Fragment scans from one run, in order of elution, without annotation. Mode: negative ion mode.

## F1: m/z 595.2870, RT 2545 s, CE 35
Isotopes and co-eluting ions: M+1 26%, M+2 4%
222.9937:35 241.0319:65 259.0843:4 279.2156:38 315.0063:100 333.1246:11 415.1969:3

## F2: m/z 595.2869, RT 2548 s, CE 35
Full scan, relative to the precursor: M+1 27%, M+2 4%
223.0777:32 241.0437:58 259.0304:3 279.3268:36 315.0291:100 333.1029:10 415.1790:2

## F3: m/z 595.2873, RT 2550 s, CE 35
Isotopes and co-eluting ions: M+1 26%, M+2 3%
222.9980:29 241.0410:61 279.2054:33 315.1617:100 333.0832:12 415.1364:2

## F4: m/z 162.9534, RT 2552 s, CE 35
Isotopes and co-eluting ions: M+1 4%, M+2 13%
86.9019:4 119.1581:7 125.0712:51 126.9939:100

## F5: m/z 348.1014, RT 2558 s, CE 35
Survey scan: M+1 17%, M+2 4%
207.1135:100 304.0979:83

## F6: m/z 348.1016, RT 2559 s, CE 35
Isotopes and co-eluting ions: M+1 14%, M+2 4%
207.0255:100 304.0493:85

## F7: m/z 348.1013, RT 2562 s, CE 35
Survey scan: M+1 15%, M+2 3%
207.0617:100 304.0473:74

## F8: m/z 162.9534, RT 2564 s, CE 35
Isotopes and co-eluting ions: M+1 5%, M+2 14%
101.0546:2 118.9758:3 125.0350:76 127.0108:100 162.9573:18

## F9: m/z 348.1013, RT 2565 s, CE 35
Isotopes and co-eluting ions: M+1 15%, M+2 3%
207.1284:100 304.0476:83

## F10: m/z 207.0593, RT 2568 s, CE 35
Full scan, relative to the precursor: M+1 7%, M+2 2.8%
74.0234:48 83.9825:2 134.1419:2 163.1117:6 173.0417:100 189.1354:10

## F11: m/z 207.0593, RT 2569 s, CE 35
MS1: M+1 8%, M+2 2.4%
72.1041:2 73.9694:34 84.0469:2 161.1790:2 163.1220:7 164.1422:3 173.0283:100 189.1806:11

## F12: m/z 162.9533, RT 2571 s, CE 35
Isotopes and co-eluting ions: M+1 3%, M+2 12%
109.1301:5 118.9225:3 125.0064:100 127.0467:98 162.9527:27

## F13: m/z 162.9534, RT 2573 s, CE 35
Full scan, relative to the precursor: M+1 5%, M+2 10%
119.1007:4 125.0207:96 126.9561:100 143.0134:5

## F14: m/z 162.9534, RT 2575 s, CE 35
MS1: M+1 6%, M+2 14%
89.0743:3 106.9178:2 119.1502:10 124.9386:100 127.0528:80

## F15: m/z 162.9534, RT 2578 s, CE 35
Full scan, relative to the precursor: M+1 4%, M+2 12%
118.9628:14 124.9954:93 127.0551:100

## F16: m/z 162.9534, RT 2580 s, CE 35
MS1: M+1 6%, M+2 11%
119.1365:11 125.1069:97 126.9819:100 131.1228:5 133.8722:3

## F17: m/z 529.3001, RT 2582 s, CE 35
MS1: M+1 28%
230.9884:3 249.1301:22 267.0914:29 279.2256:100 469.3465:2 511.1969:22

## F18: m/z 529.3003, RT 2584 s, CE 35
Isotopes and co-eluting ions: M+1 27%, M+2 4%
174.9622:2 231.0876:3 249.0453:26 267.0799:26 279.2383:100 511.2048:21

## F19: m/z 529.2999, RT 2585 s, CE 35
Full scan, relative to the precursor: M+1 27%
175.0907:2 231.0200:4 249.0725:26 267.1259:28 279.2448:100 511.1952:25

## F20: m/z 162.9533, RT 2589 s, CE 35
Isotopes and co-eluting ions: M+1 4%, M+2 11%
77.0478:8 90.8923:2 119.0520:12 125.0002:79 127.1080:100

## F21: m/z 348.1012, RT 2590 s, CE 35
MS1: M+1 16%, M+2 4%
207.0471:100 304.1111:87

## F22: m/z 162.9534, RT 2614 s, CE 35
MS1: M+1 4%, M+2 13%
91.0340:6 119.0838:15 125.0226:100 127.0250:95 135.0780:13

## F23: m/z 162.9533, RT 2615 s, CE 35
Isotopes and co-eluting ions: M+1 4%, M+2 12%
77.1766:4 113.2490:2 119.2922:5 125.0506:100 127.0143:91 148.2047:3

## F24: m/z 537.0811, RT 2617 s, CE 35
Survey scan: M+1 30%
465.1321:11 466.1472:2 475.1061:2 491.0701:3 493.1412:4 509.0700:100 510.0775:24 518.9977:8 520.1296:2 535.0510:5

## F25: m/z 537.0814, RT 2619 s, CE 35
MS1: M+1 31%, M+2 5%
465.0941:10 466.1992:3 475.0613:2 491.0639:3 493.0965:5 509.0970:100 510.1328:24 519.0641:9 520.0525:2 535.0293:5

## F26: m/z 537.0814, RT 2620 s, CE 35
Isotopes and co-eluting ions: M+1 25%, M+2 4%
465.0995:11 466.1354:2 475.0918:2 491.1146:3 493.2213:4 509.1288:100 510.0629:24 519.0455:7 520.0457:2 535.0358:5

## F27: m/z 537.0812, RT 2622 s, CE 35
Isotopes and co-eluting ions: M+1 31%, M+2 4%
465.1157:11 466.1863:2 475.0348:2 491.1917:3 493.0947:5 509.1146:100 510.0870:22 519.0837:8 520.0505:3 535.0401:5

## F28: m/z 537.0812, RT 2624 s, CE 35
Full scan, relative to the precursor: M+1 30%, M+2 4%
465.1298:11 466.1652:2 475.0977:2 491.1169:3 493.1435:4 509.1153:100 510.2007:20 519.0551:8 520.1186:2 535.0268:6

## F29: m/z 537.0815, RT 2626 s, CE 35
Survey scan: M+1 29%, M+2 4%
465.1721:12 466.1339:3 491.0983:3 493.1277:5 509.1418:100 510.1037:25 519.1188:9 535.0127:6

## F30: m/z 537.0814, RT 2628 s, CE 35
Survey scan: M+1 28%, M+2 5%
465.0683:11 466.0992:3 475.0527:2 491.1430:3 493.1008:4 494.1174:2 509.1142:100 510.0854:26 519.0604:8 520.0827:3 534.9899:6

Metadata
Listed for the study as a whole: Jatropha curcas, blank sample
Mass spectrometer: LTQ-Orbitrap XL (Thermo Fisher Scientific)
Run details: dev stage: stage 1 (female flower-buds); organism: Jatropha curcas; tissue: fruit; isolate: KDRI2022_SE15_JC0001
Project: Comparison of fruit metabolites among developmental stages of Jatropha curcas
